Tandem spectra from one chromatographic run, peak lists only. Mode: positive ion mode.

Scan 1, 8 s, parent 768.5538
99.0569|4.6;
166.8772|4.7;
181.8968|4.9;
284.0269|4.6;
323.1912|4.7;
341.1291|4.8;
376.8484|100.0;
391.0811|6.0;
394.8592|25.4;
410.9075|4.8;
474.8257|89.7;
495.6682|6.1;
712.9434|22.8

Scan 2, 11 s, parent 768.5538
64.9990|6.6;
99.1071|5.5;
102.1340|4.9;
162.1392|6.3;
189.0277|6.8;
207.9024|5.3;
376.8486|100.0;
394.8592|13.0;
423.6506|6.5;
432.0495|7.0;
474.8258|77.7;
648.7341|6.3;
668.6699|6.6;
713.0645|27.9

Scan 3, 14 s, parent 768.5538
60.0010|4.5;
64.8837|5.2;
77.0818|4.8;
85.0537|4.6;
108.0771|4.5;
108.1363|5.7;
213.0176|4.6;
295.7266|5.3;
304.3793|5.2;
376.8487|100.0;
394.8586|8.6;
466.1313|4.9;
474.8254|70.1;
521.1481|5.4;
713.0794|20.2

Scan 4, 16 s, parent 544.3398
54.9631|3.3;
161.8929|3.9;
178.0222|3.4;
211.8461|100.0;
235.8634|3.5;
278.0935|3.6;
315.1850|3.8;
327.1602|3.7;
331.1667|4.3;
382.7111|3.2;
402.2377|3.4;
411.8036|3.5;
415.4847|3.8;
433.2620|3.5;
540.6522|4.0

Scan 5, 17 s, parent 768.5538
64.9094|4.7;
66.9951|4.0;
78.9891|4.8;
211.1277|4.9;
376.8488|100.0;
394.8584|27.4;
474.8246|70.9;
567.3139|4.7;
712.8302|19.6

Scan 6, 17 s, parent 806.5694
64.9121|6.5;
67.0650|6.0;
111.9404|6.9;
112.0239|7.3;
122.0358|6.8;
171.0676|6.4;
342.8833|7.3;
354.6871|6.6;
411.3538|6.7;
414.8025|100.0;
436.3977|7.3;
498.1018|8.0;
505.0576|6.4;
512.7786|62.6;
669.2726|6.8;
687.4385|7.3;
712.8853|17.8;
738.0194|7.7

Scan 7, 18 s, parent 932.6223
71.9848|5.0;
74.8932|5.9;
90.9766|4.6;
196.0771|5.1;
202.2455|5.6;
212.0184|54.9;
212.0314|100.0;
221.0630|5.5;
241.0446|6.2;
245.2379|6.1;
298.8588|5.5;
431.0611|5.3;
540.7717|12.9;
638.7458|9.6;
653.5547|5.9

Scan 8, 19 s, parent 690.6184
63.0020|6.3;
88.1135|5.1;
212.0161|53.7;
212.0292|100.0;
291.0227|5.1;
323.3485|6.7;
325.3224|5.6;
361.6884|5.2;
494.7950|12.5;
525.0009|5.4;
563.6331|5.8

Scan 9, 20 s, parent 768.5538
64.9605|4.8;
67.0938|5.3;
77.1109|4.8;
112.0694|5.7;
137.0065|4.7;
252.9025|4.8;
318.1987|5.5;
376.8485|100.0;
392.8856|5.7;
394.8597|34.0;
474.8259|88.1;
713.0663|13.0

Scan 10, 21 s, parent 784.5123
65.0587|5.0;
92.9708|5.8;
126.9712|5.2;
168.1215|4.9;
392.8214|100.0;
490.7923|8.4;
583.7059|4.8;
655.7432|5.3;
712.9924|11.1;
766.9750|5.5

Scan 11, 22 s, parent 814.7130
59.0328|3.7;
64.9398|3.9;
65.0328|4.1;
67.9770|4.2;
79.8821|4.2;
113.0574|4.1;
211.7700|100.0;
211.7830|33.1;
478.0978|4.4;
531.7490|4.3

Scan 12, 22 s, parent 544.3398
63.0297|4.3;
77.9206|3.5;
131.0999|4.0;
150.9198|4.2;
151.9536|3.4;
195.0435|3.8;
212.0143|18.5;
212.0267|100.0;
225.1781|3.8;
261.0698|4.5;
302.3306|4.1;
316.3159|3.8;
344.8304|4.5;
397.0152|3.8;
407.0135|3.4;
423.4608|5.0;
449.8134|3.7

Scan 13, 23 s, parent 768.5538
55.0831|3.9;
65.0382|4.0;
70.0731|4.4;
82.0764|4.8;
134.0735|4.2;
314.6626|5.1;
376.8486|100.0;
394.8594|17.1;
474.8265|72.7;
492.8256|4.7;
551.5511|4.6;
634.3705|5.2;
712.9958|8.5;
713.0671|10.5

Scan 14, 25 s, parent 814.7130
73.0684|3.7;
80.1018|3.5;
184.0602|4.1;
211.7676|100.0;
211.7804|25.0;
542.7101|3.7

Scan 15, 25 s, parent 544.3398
52.0590|5.5;
67.9057|6.7;
211.8354|100.0;
211.8483|96.3;
298.8805|6.6

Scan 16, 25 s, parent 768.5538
117.9291|3.7;
212.0184|100.0;
308.9216|3.4;
322.2199|3.7;
344.2886|3.9;
376.8487|93.1;
394.8586|25.5;
408.4325|3.3;
435.0151|3.7;
474.8258|79.6;
516.3332|3.8;
699.0764|3.9;
744.3201|3.6

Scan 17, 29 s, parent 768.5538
65.0241|4.9;
65.0308|5.1;
65.0517|7.6;
82.0706|4.4;
132.1695|5.1;
152.8250|5.0;
163.2050|5.6;
218.8681|5.4;
259.0268|4.7;
302.3448|5.0;
376.8482|98.6;
394.8598|37.6;
474.8257|100.0;
539.5427|5.0;
545.2431|4.9;
713.0847|15.2

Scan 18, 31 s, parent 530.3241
62.9847|5.6;
69.9735|5.1;
133.0859|5.6;
135.1036|5.0;
212.0121|100.0;
212.0249|50.0;
246.8160|5.0;
258.7444|5.8;
311.8488|6.2;
359.2055|12.4;
402.8241|6.4;
444.9366|5.3;
489.5627|5.7

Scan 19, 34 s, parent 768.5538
65.0368|4.2;
66.9425|3.7;
140.8969|4.2;
143.9937|4.0;
153.9738|4.5;
159.8445|4.6;
254.1976|4.6;
293.1202|4.5;
376.8485|100.0;
394.8593|26.2;
473.4727|4.5;
474.8252|74.9;
511.5562|4.2;
637.2820|4.8;
712.9982|8.2;
713.0692|9.8

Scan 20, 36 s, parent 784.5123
123.8501|5.5;
156.1534|5.0;
212.0025|51.6;
212.0153|99.2;
249.8539|5.1;
294.1768|5.3;
307.8102|6.1;
310.3864|5.2;
337.9990|5.8;
349.1734|5.3;
374.7546|5.2;
392.8203|100.0;
476.2006|5.9;
490.7903|10.6;
508.8034|5.6;
533.4993|5.1;
633.7060|5.1

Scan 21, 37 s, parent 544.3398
89.9975|6.1;
127.9496|6.1;
164.1699|5.6;
211.8271|100.0;
211.8401|54.0

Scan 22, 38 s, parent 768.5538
75.9091|4.4;
108.8644|4.5;
201.7881|4.8;
244.3086|5.0;
298.9452|4.7;
299.3700|4.7;
322.0974|4.9;
376.8484|100.0;
394.8586|25.2;
412.7276|4.5;
474.8255|84.9;
647.3220|4.7;
713.0024|20.5;
718.9670|4.6

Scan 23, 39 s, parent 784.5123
55.0295|6.2;
106.9787|4.9;
108.9125|6.0;
139.9997|5.6;
202.1892|5.4;
222.2230|5.4;
271.8080|5.5;
347.9326|5.6;
392.8206|100.0;
459.4510|5.3;
490.7938|10.2;
538.4794|5.9;
659.5533|5.5;
712.7661|15.9

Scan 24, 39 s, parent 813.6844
83.0585|3.6;
130.9348|4.0;
133.8884|4.6;
212.0044|100.0;
212.0174|23.7;
684.5774|4.5

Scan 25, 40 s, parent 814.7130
64.9492|5.0;
65.0894|4.1;
158.0637|4.5;
211.7550|100.0;
211.7680|44.8;
329.8140|4.8;
520.7903|5.2;
659.0074|4.9;
751.8669|4.6;
761.1468|5.3

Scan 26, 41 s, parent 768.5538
54.9771|4.6;
83.9398|5.7;
297.0948|6.2;
315.2853|5.9;
376.8481|100.0;
394.8585|26.9;
474.8253|94.2;
712.8154|14.6;
712.8822|10.2

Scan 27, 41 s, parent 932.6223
130.8853|4.4;
134.8239|4.3;
211.9990|35.3;
212.0117|100.0;
279.9522|4.0;
285.2101|4.0;
329.8381|4.7;
442.7997|4.7;
540.7697|19.8;
638.7487|20.5

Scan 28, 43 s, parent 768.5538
65.0711|4.6;
137.9942|5.9;
376.8484|100.0;
394.8589|24.0;
474.8259|74.2;
713.0612|16.0

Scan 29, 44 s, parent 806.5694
100.0751|4.4;
149.0612|4.7;
212.0033|100.0;
212.0159|16.8;
414.8036|41.8;
432.2378|4.6;
452.0911|4.0;
454.9343|4.5;
512.7781|21.7;
597.7816|4.6;
678.9124|4.7

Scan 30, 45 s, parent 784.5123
236.8392|6.2;
365.7012|7.1;
392.8209|100.0;
490.7943|13.5;
508.8019|8.0;
712.9581|28.1;
735.4738|6.5

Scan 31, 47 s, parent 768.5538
239.2905|4.4;
250.2792|5.1;
252.8705|4.5;
253.0258|4.9;
277.8784|4.4;
376.8492|93.3;
394.8605|23.2;
421.2942|5.2;
430.0159|4.8;
434.7267|4.5;
474.8253|100.0;
633.8604|4.9;
713.0045|19.2;
713.0703|6.3

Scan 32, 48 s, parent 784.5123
64.9679|5.3;
391.1594|5.4;
392.8211|100.0;
396.9461|5.8;
490.7930|20.6;
579.3023|6.2;
712.8389|6.2;
712.8998|19.7

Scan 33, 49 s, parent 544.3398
55.8900|4.4;
57.9810|3.9;
74.0642|4.1;
80.9260|3.9;
99.8617|4.3;
208.0606|4.5;
211.8205|100.0;
211.8335|26.6;
223.1800|4.1;
284.9697|4.2;
352.3781|4.3;
360.9912|4.1;
379.9883|4.1;
412.3878|4.5;
431.0476|3.9

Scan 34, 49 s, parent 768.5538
111.9397|2.9;
212.0036|100.0;
255.7260|3.1;
287.1747|3.6;
376.8488|67.3;
394.8603|24.3;
446.3253|3.7;
474.8250|66.1;
492.8221|3.6;
682.7901|3.4

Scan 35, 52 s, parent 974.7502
211.9908|18.1;
212.0033|100.0;
223.8221|4.6;
275.1511|3.9;
418.7537|3.3;
450.3838|3.6;
460.3446|3.8;
479.7650|3.8;
484.7802|13.6

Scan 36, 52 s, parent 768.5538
107.0661|4.7;
146.8949|4.5;
225.1365|4.4;
233.0522|4.5;
258.8879|4.2;
376.8490|100.0;
394.8591|25.3;
474.8249|87.2;
654.8313|5.0;
687.2767|4.9;
713.0162|10.4;
738.1222|5.0;
749.3059|5.1

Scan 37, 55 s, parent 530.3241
63.0780|5.9;
71.9737|4.7;
178.9206|4.2;
185.0509|4.7;
211.9954|40.3;
212.0081|100.0;
242.7734|5.3;
291.2325|5.2;
355.1935|4.5;
359.2054|32.5;
485.3466|8.5;
495.4373|7.6;
506.3734|5.8

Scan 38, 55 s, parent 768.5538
102.8530|3.8;
129.9217|3.8;
181.9802|4.2;
292.7256|3.9;
336.7756|4.3;
376.8486|100.0;
394.8593|16.0;
460.5050|3.9;
474.8252|52.8;
522.2538|4.2;
712.9271|13.1;
758.1588|4.2;
758.2381|4.3

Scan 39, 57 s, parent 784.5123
65.0537|6.2;
82.0454|5.9;
129.0137|6.1;
136.0694|6.7;
174.0070|6.3;
261.2978|6.0;
270.8386|6.1;
378.9334|6.0;
392.8209|100.0;
448.2665|6.4;
474.8485|7.6;
490.7942|13.8;
539.4608|6.9;
636.9565|7.2;
693.7925|6.2;
712.2104|13.4;
712.2792|12.2

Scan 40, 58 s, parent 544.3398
56.0361|6.0;
92.9789|5.5;
105.0279|6.1;
133.1676|5.4;
139.0332|5.2;
143.8789|5.7;
153.9593|4.9;
185.0008|5.6;
187.9468|5.8;
211.8132|72.5;
211.8261|100.0;
279.2469|5.6

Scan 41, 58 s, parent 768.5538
65.0838|5.4;
95.9722|4.7;
161.0235|4.6;
203.1143|5.1;
242.7884|5.3;
376.8483|100.0;
394.8605|23.3;
474.8259|73.0;
522.4856|4.6;
713.0446|20.6

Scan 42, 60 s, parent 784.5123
61.9505|4.9;
211.9934|100.0;
212.0060|31.3;
237.9068|5.6;
278.9016|4.5;
298.8989|5.0;
392.8209|70.3;
472.2739|6.0;
476.8436|5.4;
490.7973|6.4;
530.8280|5.0;
533.1061|5.6;
678.3575|4.8;
699.9456|4.8

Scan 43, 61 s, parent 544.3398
52.9542|3.8;
211.8156|100.0;
211.8285|23.5;
261.1209|4.7;
264.2659|3.7;
359.4311|4.4;
509.5233|4.4

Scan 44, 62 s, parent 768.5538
59.9250|4.7;
65.0322|4.4;
73.9231|4.6;
95.1293|4.0;
99.1142|4.1;
107.9008|4.2;
130.0116|4.2;
139.1122|4.2;
172.9353|4.4;
280.2864|4.5;
363.3145|5.5;
376.8483|100.0;
394.8600|28.8;
420.5124|4.0;
474.8263|72.8;
625.2021|4.4;
712.9789|12.5;
713.0418|5.1

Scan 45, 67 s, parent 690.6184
211.9894|100.0;
212.0024|31.7;
321.8693|4.5;
427.2847|4.9;
537.6235|5.4;
578.5990|5.6

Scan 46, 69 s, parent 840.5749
211.9211|7.1;
211.9329|8.9;
211.9450|34.4;
211.9615|100.0;
211.9740|29.8;
211.9858|40.2;
211.9952|46.4;
212.0044|29.6;
212.0148|8.6;
214.2023|5.1;
245.1916|5.1;
252.1673|5.7;
342.8268|5.6;
435.2658|5.9;
491.1099|5.7;
538.0731|5.0;
566.7339|5.0;
778.8474|5.0

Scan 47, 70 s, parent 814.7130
67.9880|4.8;
68.0296|4.7;
70.9559|4.9;
98.8560|3.7;
186.9506|4.2;
211.7497|100.0;
217.9915|4.1;
543.9343|4.1;
633.3796|3.9;
804.7538|4.6

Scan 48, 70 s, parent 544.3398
106.9119|4.5;
211.9552|100.0;
211.9692|16.2;
211.9792|23.8;
211.9885|29.7;
211.9977|28.3;
212.0065|14.3;
212.0164|6.6;
357.7156|4.7;
452.0491|4.5;
520.6835|4.2

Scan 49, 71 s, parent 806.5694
57.9640|3.5;
59.9945|4.2;
65.0847|3.4;
120.9666|16.3;
213.8969|4.0;
218.9430|100.0;
302.3081|3.8;
316.9200|4.2;
321.2467|3.9;
446.4637|4.0;
517.5773|3.9;
661.6289|5.3;
713.0158|16.8

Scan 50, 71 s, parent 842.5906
78.0311|5.9;
81.9437|5.9;
176.8746|5.4;
193.9954|6.6;
211.9495|100.0;
211.9642|70.0;
211.9746|40.0;
211.9846|42.9;
211.9937|37.5;
212.0026|29.6;
212.0117|12.0;
224.9126|6.7;
233.9582|5.8;
251.0473|5.5;
379.3922|6.7;
409.3987|6.1

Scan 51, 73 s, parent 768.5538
95.8612|3.8;
175.0901|3.7;
185.1361|3.7;
211.9543|100.0;
211.9681|15.9;
211.9784|23.3;
211.9879|28.4;
211.9967|22.6;
212.0058|15.7;
212.0150|5.3;
305.2355|3.7;
306.1978|4.7;
371.0577|4.0;
571.6996|3.6

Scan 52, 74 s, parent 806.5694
58.0627|3.4;
65.9743|3.5;
70.9393|4.4;
70.9471|5.1;
80.9690|3.7;
120.9664|16.4;
218.9430|100.0;
248.2809|4.5;
254.7883|4.5;
316.9203|13.9;
701.3254|4.6;
703.1169|3.7;
712.6395|15.3

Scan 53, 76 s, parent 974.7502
180.9239|4.3;
211.9506|100.0;
211.9648|20.2;
211.9752|27.1;
211.9847|27.6;
211.9937|27.7;
212.0027|19.9;
364.3062|4.4;
465.5590|4.5;
474.2875|4.2;
564.2210|4.7

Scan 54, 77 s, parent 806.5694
60.0150|5.6;
60.9034|5.4;
120.9664|11.0;
121.0053|5.7;
218.9430|100.0;
316.9202|9.1;
396.0524|6.0;
424.1418|5.8;
713.0700|25.1;
798.0048|5.9

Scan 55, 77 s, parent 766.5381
78.1056|5.1;
147.0306|4.6;
183.0192|4.3;
211.9330|7.1;
211.9431|40.7;
211.9582|100.0;
211.9688|22.3;
211.9796|25.7;
211.9884|29.6;
211.9973|24.7;
212.0060|11.5;
212.0160|6.7;
266.9064|5.8;
309.3852|4.7;
397.2433|5.3;
406.8156|4.7;
614.9954|4.8;
636.3163|4.8

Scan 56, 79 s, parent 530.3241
65.8877|4.3;
211.9419|14.6;
211.9565|100.0;
211.9698|14.7;
211.9809|24.3;
211.9900|34.1;
211.9992|27.1;
212.0082|13.3;
359.2055|6.4;
370.0092|4.3;
384.1947|4.8;
445.3512|4.2

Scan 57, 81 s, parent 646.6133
59.0772|5.3;
174.1760|6.1;
211.9213|7.8;
211.9443|100.0;
211.9594|73.5;
211.9701|39.5;
211.9803|39.6;
211.9894|42.3;
211.9985|30.7;
212.0079|7.8;
370.8664|5.8;
524.2499|7.1;
530.3914|6.7

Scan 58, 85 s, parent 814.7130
60.8955|6.0;
104.0610|6.4;
169.0978|5.0;
190.8249|5.6;
211.9358|15.6;
211.9448|100.0;
211.9603|63.4;
211.9717|36.8;
211.9818|44.0;
211.9910|41.7;
212.0001|25.8;
212.0106|8.8;
217.9776|5.6;
235.8362|5.1;
400.3047|6.3

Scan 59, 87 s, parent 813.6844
58.9548|4.9;
70.9698|5.0;
79.9338|4.7;
148.9780|5.4;
211.9353|13.7;
211.9508|100.0;
211.9662|26.5;
211.9784|46.0;
211.9883|56.8;
211.9978|37.6;
212.0089|7.8;
448.7090|4.8;
460.8186|4.8;
532.5410|4.9;
650.7318|5.0

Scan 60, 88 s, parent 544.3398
57.9968|4.1;
60.0727|3.9;
60.9549|4.0;
71.0239|4.0;
211.8013|38.6;
211.8141|100.0;
376.8422|4.7

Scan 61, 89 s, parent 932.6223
73.9337|5.2;
78.0521|5.6;
211.9463|45.5;
211.9668|40.7;
211.9835|100.0;
211.9949|71.3;
236.7329|5.7;
372.6666|5.9;
398.9052|6.8;
404.9628|5.5;
855.4057|6.8;
885.3997|5.9;
890.5547|6.8;
909.8950|6.9

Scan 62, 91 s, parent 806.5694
65.8957|5.6;
211.9452|9.9;
211.9809|76.7;
211.9935|100.0;
218.9429|43.3;
222.1115|5.1;
224.9915|5.0;
291.9708|4.6;
633.9685|5.2

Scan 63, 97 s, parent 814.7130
64.9504|66.6;
73.0775|97.2;
102.9843|82.1;
109.1313|73.8;
118.8953|78.3;
237.2486|77.7;
339.0369|86.3;
344.9986|100.0;
463.0667|83.5;
480.2479|84.4;
629.1993|85.5

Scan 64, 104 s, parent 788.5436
65.9138|5.0;
65.9311|6.5;
169.9241|5.5;
192.8781|5.6;
211.9751|50.8;
211.9882|100.0;
228.7608|5.0;
259.9543|5.4;
265.7507|5.9;
293.1200|5.6;
521.3792|5.7

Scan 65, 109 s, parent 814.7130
57.9114|4.6;
77.9896|4.3;
156.8083|4.7;
211.9765|100.0;
211.9893|23.7;
237.1591|4.4;
356.1249|5.1;
361.1619|4.5;
527.1001|4.5;
529.7213|4.9

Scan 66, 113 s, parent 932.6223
79.9868|4.8;
88.9129|4.4;
107.0614|4.9;
151.0704|4.5;
171.0906|5.6;
211.9761|100.0;
211.9889|28.3;
233.0875|5.2;
292.2251|4.6;
361.3279|5.4;
438.1165|5.4;
630.5859|6.1;
658.3829|4.9

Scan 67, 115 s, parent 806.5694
57.0493|5.1;
65.8895|6.1;
163.9869|5.3;
190.2133|5.9;
211.9755|100.0;
211.9884|46.6;
218.9431|21.1;
277.8568|5.0;
303.7469|5.9;
304.0653|6.3;
350.2886|5.6;
383.9482|5.4;
446.1548|5.8;
566.0160|7.1;
773.3309|5.7

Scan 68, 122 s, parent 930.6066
88.0550|4.1;
94.1127|4.6;
98.8902|5.1;
104.1401|4.7;
107.0390|5.0;
211.9745|100.0;
211.9873|29.8;
237.9835|4.7;
319.1767|4.3;
369.9211|5.8;
565.8808|5.0;
616.1305|5.4;
646.5268|5.4;
790.7150|5.5

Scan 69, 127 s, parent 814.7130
87.1020|73.4;
183.0171|71.8;
211.8652|73.2;
214.8316|65.8;
243.7243|72.8;
343.7022|100.0

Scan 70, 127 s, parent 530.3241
89.0600|5.4;
92.0174|3.8;
109.0622|3.5;
190.9050|3.7;
199.0561|4.0;
209.1180|4.5;
211.9720|18.6;
211.9840|100.0;
213.2525|3.9;
342.8904|4.0;
359.2071|16.0;
485.3469|4.3;
524.1879|4.4

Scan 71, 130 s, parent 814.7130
63.9573|86.4;
88.9716|87.2;
89.0373|82.0;
97.9780|96.6;
182.0737|97.3;
315.1973|100.0;
791.1395|96.7

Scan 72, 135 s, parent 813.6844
61.0066|6.5;
74.8912|5.8;
141.9180|5.6;
211.9696|70.3;
211.9825|100.0;
280.0274|6.0;
621.9122|7.0;
765.5549|6.1

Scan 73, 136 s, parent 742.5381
65.9095|3.9;
74.0182|4.0;
91.9497|3.2;
126.8277|3.5;
181.0974|3.6;
211.9780|100.0;
340.3488|3.4;
367.6819|3.1;
426.6933|4.0;
457.9934|3.6

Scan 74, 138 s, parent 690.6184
89.0014|4.7;
96.8856|3.6;
114.0971|3.8;
210.1118|3.9;
211.9711|100.0;
211.9840|14.3;
256.2867|3.9;
265.3031|4.9;
296.6932|4.6;
314.9275|3.6;
441.2187|4.3

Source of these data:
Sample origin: Saccharomyces cerevisiae
Mass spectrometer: Q Exactive
Material: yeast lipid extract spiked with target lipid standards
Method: LC-MS PRM, Q Exactive HF, C18 reverse phase
Project: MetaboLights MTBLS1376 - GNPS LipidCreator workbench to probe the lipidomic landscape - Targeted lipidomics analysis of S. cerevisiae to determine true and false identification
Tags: GNPS Metabolomics MetaboLights
MassIVE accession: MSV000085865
